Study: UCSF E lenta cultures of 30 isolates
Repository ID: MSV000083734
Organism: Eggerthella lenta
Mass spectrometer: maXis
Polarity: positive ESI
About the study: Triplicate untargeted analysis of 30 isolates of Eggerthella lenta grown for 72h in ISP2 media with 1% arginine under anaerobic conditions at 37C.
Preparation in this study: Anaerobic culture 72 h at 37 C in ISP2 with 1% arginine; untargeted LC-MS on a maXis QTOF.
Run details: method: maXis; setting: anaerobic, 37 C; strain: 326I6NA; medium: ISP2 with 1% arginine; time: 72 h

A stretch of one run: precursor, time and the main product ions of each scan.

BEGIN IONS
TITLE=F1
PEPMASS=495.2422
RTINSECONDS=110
84.0807 3
129.1032 1
170.9979 1
219.0696 1
228.0766 1
256.1078 17
257.1054 1
259.1163 100
260.1200 12
261.1248 3
END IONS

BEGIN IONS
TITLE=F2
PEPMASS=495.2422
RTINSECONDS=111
86.0951 1
198.0662 2
201.0062 1
219.0702 3
228.0759 1
256.1084 19
257.1109 2
259.1162 100
260.1197 11
261.1223 1
END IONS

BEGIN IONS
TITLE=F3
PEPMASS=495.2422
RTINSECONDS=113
219.0709 3
228.0751 1
256.1074 19
257.1116 1
259.1167 100
260.1202 11
261.1230 1
END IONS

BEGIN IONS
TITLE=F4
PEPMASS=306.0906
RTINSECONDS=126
84.0809 4
86.0966 5
97.0288 11
110.0717 3
119.0355 6
120.0822 1
129.1023 4
136.0625 100
137.0652 7
150.0785 11
156.0784 2
227.1144 2
229.1583 1
304.1761 1
306.0901 1
END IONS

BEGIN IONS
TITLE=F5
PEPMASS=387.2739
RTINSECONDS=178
84.0449 3
84.0824 3
86.0964 8
97.0656 2
120.0821 6
128.1086 3
129.1042 3
130.0676 3
143.0803 2
144.0834 3
159.0929 12
166.0874 3
169.0790 7
178.1202 6
183.1486 3
198.1279 2
205.1320 100
206.1342 13
212.0940 5
223.0642 4
225.0401 3
229.1518 2
231.1525 3
341.1933 2
369.2060 3
385.1477 3
385.1872 10
385.2483 8
END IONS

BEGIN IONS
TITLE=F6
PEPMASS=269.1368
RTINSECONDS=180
83.0480 5
84.0794 4
100.0816 4
112.0845 3
120.0809 56
121.0855 11
123.0650 2
131.0349 4
136.0641 5
137.0673 3
143.0861 2
147.0908 3
154.1632 3
165.0712 2
167.0683 2
175.1572 3
182.0948 3
183.0928 3
186.0920 3
197.1162 2
205.1453 3
211.1518 2
222.1352 2
238.0745 3
252.0725 3
256.1031 2
267.2082 4
269.1381 100
END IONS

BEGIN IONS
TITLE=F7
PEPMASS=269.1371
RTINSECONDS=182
79.0578 6
81.0709 9
86.0956 13
96.0440 6
97.0667 5
106.0224 6
107.0500 7
111.0451 7
112.0876 9
113.0941 7
120.0820 6
136.0636 12
140.0181 7
149.0493 6
157.9773 5
159.0823 6
173.1319 9
178.0263 5
182.0499 11
185.1252 6
197.1229 6
211.1463 7
215.1440 7
244.0895 7
247.0948 6
249.0550 7
250.1032 7
269.1353 100
END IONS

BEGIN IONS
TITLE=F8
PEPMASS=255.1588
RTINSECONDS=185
84.9614 4
95.0478 5
101.0263 5
102.0914 8
109.0827 5
116.0704 4
118.0655 4
119.0842 8
126.9855 4
129.0691 4
130.0646 10
149.0964 4
151.0804 4
168.0829 5
177.1313 5
191.0740 4
195.1356 7
209.0313 4
209.1051 5
211.1510 9
213.1073 4
220.1348 4
226.1022 4
231.0680 5
233.1353 5
238.1749 5
243.0165 4
255.1600 100
END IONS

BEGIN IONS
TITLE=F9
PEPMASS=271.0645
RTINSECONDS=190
83.0492 15
105.0702 23
112.0853 15
115.0562 15
121.0629 31
123.0947 22
128.0515 16
131.0868 15
137.0634 17
148.0432 15
153.0213 34
167.0630 48
167.9936 18
169.0906 15
185.0718 17
188.0741 15
195.0580 25
196.0794 15
197.0703 23
211.0794 45
211.1479 23
212.0836 25
237.0841 17
243.0728 26
254.0679 17
257.1081 17
269.1318 18
271.0613 100
END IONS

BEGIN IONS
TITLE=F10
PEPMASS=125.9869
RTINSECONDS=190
84.9606 100
107.0896 7
111.0941 7
112.0290 7
END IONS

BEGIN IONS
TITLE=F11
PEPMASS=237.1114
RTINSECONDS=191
86.0983 70
89.9554 38
96.9955 45
108.0826 56
109.0806 50
115.0402 38
119.0813 46
123.0824 100
126.9839 41
135.0940 49
150.1393 66
160.1242 46
165.0241 46
169.0944 46
177.0843 67
179.1114 84
180.1025 80
180.1322 39
191.1558 91
193.0925 47
195.0798 41
196.1348 90
214.0903 51
215.0783 46
219.0573 58
219.1296 44
225.0320 42
226.1121 56
END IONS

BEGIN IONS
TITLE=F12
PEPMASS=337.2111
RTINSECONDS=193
85.0646 8
117.0551 5
118.0625 7
120.0830 6
122.0455 5
132.1009 7
142.0255 5
143.0717 5
151.0755 11
155.0173 6
158.0616 5
162.0014 12
166.0805 6
167.0755 5
177.0897 5
189.0317 5
195.1321 8
206.0750 5
207.0883 5
222.0805 5
224.1278 16
241.0282 8
303.1035 10
313.1141 7
335.1268 16
335.1791 17
335.2301 6
337.2095 100
END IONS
